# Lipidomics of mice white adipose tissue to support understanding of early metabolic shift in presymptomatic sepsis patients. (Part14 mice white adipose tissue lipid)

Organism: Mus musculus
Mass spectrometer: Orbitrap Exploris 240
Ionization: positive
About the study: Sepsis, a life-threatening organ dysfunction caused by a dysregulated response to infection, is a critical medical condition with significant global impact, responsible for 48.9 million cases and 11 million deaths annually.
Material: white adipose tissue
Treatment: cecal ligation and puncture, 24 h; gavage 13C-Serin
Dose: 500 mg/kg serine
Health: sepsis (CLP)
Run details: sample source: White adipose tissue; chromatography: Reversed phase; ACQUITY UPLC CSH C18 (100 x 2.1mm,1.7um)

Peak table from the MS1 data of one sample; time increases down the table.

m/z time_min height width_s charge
913.197 7.92 8.5e5 7 1
608.526 7.92 5.7e5 13 -
940.227 7.92 5.5e5 9 1
820.585 7.92 4.3e5 8 1
788.543 7.93 1.8e6 9 1
581.497 7.93 9.3e5 14 1
834.600 7.94 1.7e6 9 1
585.449 7.94 1.5e6 14 1
822.541 7.94 7.5e5 8 1
868.539 7.94 5.9e5 11 1
601.422 7.95 1.3e6 13 1
784.680 7.95 1.0e6 9 1
784.660 7.95 8.8e5 8 1
762.503 7.95 3.6e5 9 1
874.555 7.95 2.9e5 9 -
892.543 7.95 2.8e5 6 -
622.540 7.96 3.0e5 13 -
411.770 7.96 2.9e5 12 -
640.587 8.00 2.8e5 9 -
720.554 8.01 2.0e6 10 1
760.201 8.02 9.8e5 12 -
629.195 8.03 4.0e5 87 -
717.525 8.03 3.6e5 3 -
762.200 8.04 6.6e5 12 -
282.905 8.05 3.9e5 4 -
429.089 8.07 1.8e6 9 -
1220.198 8.07 6.9e5 5 -
815.214 8.08 3.1e6 9 1
965.297 8.08 2.6e6 9 -
938.287 8.08 2.2e6 6 -
1166.134 8.08 1.1e6 5 -
223.064 8.08 9.4e5 17 -
950.282 8.08 7.8e5 6 -
431.086 8.08 6.1e5 4 -
703.214 8.08 5.6e5 5 -
231.442 8.08 4.3e5 5 -
359.028 8.10 3.6e6 9 -
951.281 8.10 2.8e6 9 -
203.086 8.10 2.5e6 8 -
268.978 8.10 2.5e6 8 -
939.288 8.10 2.1e6 5 1
285.010 8.10 2.0e6 7 -
925.427 8.10 2.0e6 10 -
926.425 8.10 1.9e6 8 -
371.101 8.10 1.9e6 11 -
308.026 8.10 1.7e6 6 -
225.043 8.10 1.6e6 7 -
925.080 8.10 1.1e6 7 -
445.120 8.10 1.1e6 7 -
975.280 8.10 9.7e5 8 -
357.067 8.10 9.2e5 6 -
430.089 8.10 9.1e5 10 -
1221.202 8.10 9.0e5 7 1
415.037 8.10 7.8e5 7 -
446.121 8.10 6.9e5 6 -
227.450 8.10 6.7e5 9 -
893.295 8.10 6.2e5 8 -
231.064 8.10 5.1e5 8 -
231.814 8.10 4.0e5 4 -
299.062 8.11 3.4e6 8 1
925.114 8.11 2.0e6 8 -
926.112 8.11 2.0e6 7 1
878.282 8.11 1.6e6 8 -
792.590 8.11 1.5e6 8 1
231.071 8.11 1.4e6 8 -
906.313 8.11 1.1e6 6 -
925.461 8.11 1.0e6 4 -
231.571 8.11 1.0e6 9 -
519.138 8.11 6.8e5 5 -
231.321 8.12 1.2e6 8 -
909.246 8.12 1.1e6 8 -
231.820 8.12 7.7e5 8 -
248.059 8.12 7.1e5 8 -
912.214 8.12 6.3e5 8 -
942.280 8.12 6.0e5 7 -
463.131 8.12 5.6e5 22 -
833.224 8.13 1.9e6 7 1
653.125 8.13 1.9e6 8 1
341.018 8.13 9.3e5 6 -
372.102 8.13 8.9e5 8 -
628.194 8.13 7.7e5 207 -
361.025 8.13 6.8e5 5 -
281.051 8.13 6.7e5 10 -
892.293 8.13 6.6e5 12 -
879.283 8.14 1.2e6 8 -
356.070 8.14 1.1e6 8 -
360.029 8.15 1.3e6 7 -
911.220 8.17 8.0e5 7 -
910.218 8.17 5.7e5 4 -
703.213 8.18 6.5e5 10 -
782.569 8.18 4.0e5 16 -
596.223 8.18 3.4e5 63 -
796.584 8.19 4.9e5 7 -
834.601 8.19 3.0e5 9 -
304.300 8.19 2.9e5 87 -
585.449 8.22 5.9e5 8 1
837.564 8.22 3.2e5 8 -
866.246 8.23 7.4e5 8 1
601.423 8.23 4.1e5 7 -
702.212 8.24 6.8e5 14 -
878.242 8.24 4.3e5 7 -
745.154 8.25 1.0e6 7 -
746.152 8.25 8.4e5 7 1
879.242 8.25 6.2e5 7 -
692.559 8.25 5.0e5 8 1
791.571 8.25 5.0e5 9 -
670.242 8.25 2.8e5 119 -
775.595 8.26 1.4e6 8 1
818.606 8.26 5.1e5 11 1
484.384 8.26 2.9e5 8 -
806.567 8.27 1.1e6 12 1
1166.136 8.28 1.2e6 8 1
1164.137 8.29 8.9e5 8 1
1220.199 8.29 5.8e5 8 -
1222.199 8.29 5.8e5 9 1
738.505 8.30 7.4e5 8 1
746.570 8.31 2.5e6 10 1
1192.166 8.31 3.8e5 4 1
807.263 8.32 4.2e5 8 -
986.221 8.32 2.9e5 15 1
741.195 8.33 1.6e6 9 1
1104.171 8.33 7.4e5 10 1
786.476 8.33 3.2e5 7 1
1160.233 8.33 3.0e5 6 1
818.278 8.35 8.3e5 12 1
804.265 8.36 1.4e6 8 1
797.161 8.36 3.2e5 8 1
910.218 8.38 2.4e6 8 1
770.509 8.38 7.8e5 9 1
968.260 8.40 6.1e5 10 1
596.489 8.40 2.8e5 9 1
966.282 8.41 5.9e5 7 -
728.266 8.41 3.2e5 8 -
942.228 8.41 3.2e5 10 1
729.267 8.41 2.8e5 7 1
941.230 8.42 3.2e5 11 -
940.229 8.46 3.7e5 11 -
838.197 8.47 3.2e5 13 1
836.198 8.50 4.7e5 11 1
634.541 8.51 2.7e6 9 1
638.270 8.51 2.6e6 7 1
648.557 8.51 1.5e6 8 1
792.591 8.51 8.8e5 15 1
589.483 8.51 7.1e5 8 1
656.525 8.51 5.5e5 9 1
662.572 8.51 3.7e5 8 1
778.539 8.51 2.9e5 9 -
571.472 8.52 3.2e5 7 1
745.548 8.52 3.1e5 11 -
1199.940 8.53 3.0e5 6 1
796.585 8.54 2.0e6 10 1
772.585 8.55 1.7e6 11 1
814.560 8.55 3.0e5 9 -
764.520 8.56 5.0e5 11 1
718.574 8.56 4.4e5 25 1
702.212 8.56 4.4e5 7 1
774.544 8.60 1.8e6 12 1
852.250 8.60 5.0e5 13 -
596.169 8.62 7.7e5 8 1
279.232 8.69 3.4e5 11 1
996.201 8.72 5.7e5 9 -
742.575 8.73 1.6e6 10 1
982.185 8.73 1.5e6 7 1
728.266 8.73 3.7e5 13 1
880.261 8.73 3.3e5 11 -
954.154 8.74 2.8e6 9 1
1010.216 8.75 1.2e6 9 1
997.201 8.75 5.6e5 9 1
768.590 8.77 3.2e6 11 1
1074.287 8.77 4.6e5 9 1
854.229 8.77 4.2e5 12 1
700.235 8.78 3.7e6 15 1
875.182 8.78 4.2e5 9 1
910.218 8.79 6.5e5 11 1
852.232 8.79 6.2e5 10 -
711.566 8.87 4.3e5 9 1
760.199 8.88 4.7e5 10 1
1149.306 8.92 2.8e5 9 1
794.606 8.93 1.9e6 13 1
594.510 8.97 3.2e5 23 1
796.616 8.97 3.1e5 12 -
674.514 8.98 6.8e5 9 1
1132.201 8.99 7.7e5 11 1
699.451 8.99 3.3e5 9 1
688.588 9.01 1.6e6 7 1
1147.217 9.01 5.3e5 10 1
1146.217 9.01 4.3e5 9 -
912.200 9.01 2.8e5 7 1
1160.233 9.02 2.1e6 10 1
615.498 9.02 1.9e6 8 1
1251.971 9.02 1.6e6 7 1
659.538 9.02 4.7e5 9 -
597.488 9.02 4.0e5 9 1
337.274 9.02 2.8e5 8 1
335.258 9.02 2.7e5 7 1
657.528 9.03 6.2e5 9 1
704.212 9.04 3.0e5 82 -
746.509 9.05 1.3e6 9 1
661.482 9.05 8.7e5 9 1
677.454 9.05 6.6e5 8 1
